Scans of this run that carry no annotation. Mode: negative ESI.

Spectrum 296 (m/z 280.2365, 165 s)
**S above 50% of base peak** 280.2368
**W below 10%** 96.9589

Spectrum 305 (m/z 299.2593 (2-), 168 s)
**S above 50% of base peak** 299.2597
**W below 10%** 96.9589	185.0062

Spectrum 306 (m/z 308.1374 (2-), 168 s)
**S above 50% of base peak** 96.9591
**M 10-50%** 79.9563	95.9513
**W below 10%** 293.1127

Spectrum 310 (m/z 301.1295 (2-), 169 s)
**S above 50% of base peak** 301.1287
**M 10-50%** 96.9592
**W below 10%** 79.9564	98.9550	475.2527

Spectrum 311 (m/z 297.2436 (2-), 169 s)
**S above 50% of base peak** 297.2437
**M 10-50%** 183.0118
**W below 10%** 79.9563	119.0493	183.1388	185.1179	197.0266	279.2339

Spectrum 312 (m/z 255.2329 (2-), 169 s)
**S above 50% of base peak** 255.2333
**W below 10%** 79.9565	96.9592	205.0885

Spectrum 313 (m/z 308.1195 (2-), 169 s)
**S above 50% of base peak** 308.1229
**M 10-50%** 79.9564	96.9592
**W below 10%** 95.9513

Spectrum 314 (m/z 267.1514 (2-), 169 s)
**S above 50% of base peak** 267.1536
**M 10-50%** 96.9591
**W below 10%** 79.9559	95.9513	299.1320	407.2249	433.2401	490.3083

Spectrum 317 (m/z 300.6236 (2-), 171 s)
**S above 50% of base peak** 300.6237
**M 10-50%** 96.9591
**W below 10%** 79.9564	95.9512	474.2419

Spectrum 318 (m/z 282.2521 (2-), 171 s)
**S above 50% of base peak** 282.2525
**W below 10%** 79.9560	96.9587

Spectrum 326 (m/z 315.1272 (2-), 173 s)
**S above 50% of base peak** 315.1279
**M 10-50%** 96.9591
**W below 10%** 79.9564	95.9513	300.1047

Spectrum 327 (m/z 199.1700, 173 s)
**S above 50% of base peak** 199.1703

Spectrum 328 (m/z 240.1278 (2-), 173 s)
**S above 50% of base peak** 240.1281
**W below 10%** 79.9564	95.9512	96.9591	307.2632	325.1490	339.1635	353.1802

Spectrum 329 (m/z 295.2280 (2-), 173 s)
**S above 50% of base peak** 295.2283
**M 10-50%** 277.2179
**W below 10%** 96.9590	124.0756	134.0965	171.1024	185.1180	195.1387	209.0274	255.1505	259.1819	287.1413	291.1727

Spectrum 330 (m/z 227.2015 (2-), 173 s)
**S above 50% of base peak** 227.2018
**M 10-50%** 96.9591
**W below 10%** 79.9560	132.8696

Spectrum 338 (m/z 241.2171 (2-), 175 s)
**S above 50% of base peak** 241.2176
**M 10-50%** 79.9564
**W below 10%** 96.9589	98.9544	149.0603	229.0177	253.2177

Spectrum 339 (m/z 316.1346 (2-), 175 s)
**S above 50% of base peak** 316.1350
**M 10-50%** 96.9591
**W below 10%** 79.9563	95.9513	98.9546	301.1119	505.2640

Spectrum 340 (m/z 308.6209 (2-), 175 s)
**S above 50% of base peak** 308.6187
**M 10-50%** 96.9591
**W below 10%** 79.9554	95.9513

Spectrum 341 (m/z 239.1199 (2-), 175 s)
**S above 50% of base peak** 239.1203
**M 10-50%** 96.9591
**W below 10%** 59.0127	79.9563	95.9513	195.1383	223.0284	347.1338	377.1799	391.1971	419.2284

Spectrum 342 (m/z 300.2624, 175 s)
**S above 50% of base peak** 300.2629
**M 10-50%** 79.9563	96.9591
**W below 10%** 95.9512	151.0065

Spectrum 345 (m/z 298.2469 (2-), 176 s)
**S above 50% of base peak** 298.2475
**W below 10%** 59.0126	183.0119	183.1391	184.0157	184.1418	185.1181	186.1215	280.2368

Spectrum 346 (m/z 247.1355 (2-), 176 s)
**S above 50% of base peak** 247.1386
**M 10-50%** 96.9592
**W below 10%** 79.9562	95.9514	219.0696	273.1158	287.1320	300.3287	301.1477	353.1783	435.2569	450.2804

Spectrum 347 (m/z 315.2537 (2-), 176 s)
**S above 50% of base peak** 315.2546
**M 10-50%** 79.9564	96.9592
**W below 10%** 80.9639	95.9513	297.2444	300.3770	313.2404

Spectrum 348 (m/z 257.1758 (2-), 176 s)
**S above 50% of base peak** 83.0492
**M 10-50%** 81.0336	257.1761
**W below 10%** 127.0394

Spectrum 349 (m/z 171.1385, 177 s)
**S above 50% of base peak** 171.1387
**W below 10%** 107.8839

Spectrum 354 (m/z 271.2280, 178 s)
**S above 50% of base peak** 271.2284
**W below 10%** 225.2237

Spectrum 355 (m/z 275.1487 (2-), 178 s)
**S above 50% of base peak** 275.1476
**M 10-50%** 96.9591
**W below 10%** 79.9563	95.9513	244.1296	253.1346	266.1915	506.3069

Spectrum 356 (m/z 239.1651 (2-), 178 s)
**S above 50% of base peak** 239.1655
**M 10-50%** 95.9513	96.9592
**W below 10%** 79.9563	195.1392	223.0281

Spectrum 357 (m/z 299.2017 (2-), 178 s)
**S above 50% of base peak** 299.2596
**M 10-50%** 299.2042

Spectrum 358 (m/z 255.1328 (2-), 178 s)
**S above 50% of base peak** 255.1328
**M 10-50%** 96.9592
**W below 10%** 74.0234	79.9564	95.9514	205.0888	241.1284

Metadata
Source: Homo sapiens
Instrument: Thermo Q Exactive HF hybrid Orbitrap
Study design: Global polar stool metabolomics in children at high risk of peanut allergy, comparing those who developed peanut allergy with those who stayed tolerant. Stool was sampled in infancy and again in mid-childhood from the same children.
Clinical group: not peanut allergic (tolerant)
Material: feces
This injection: chromatography: HILIC; SeQuant ZIC-pHILIC (150 x 2.1 mm,5um); allergic infant: Tolerant 8 yrs
Study: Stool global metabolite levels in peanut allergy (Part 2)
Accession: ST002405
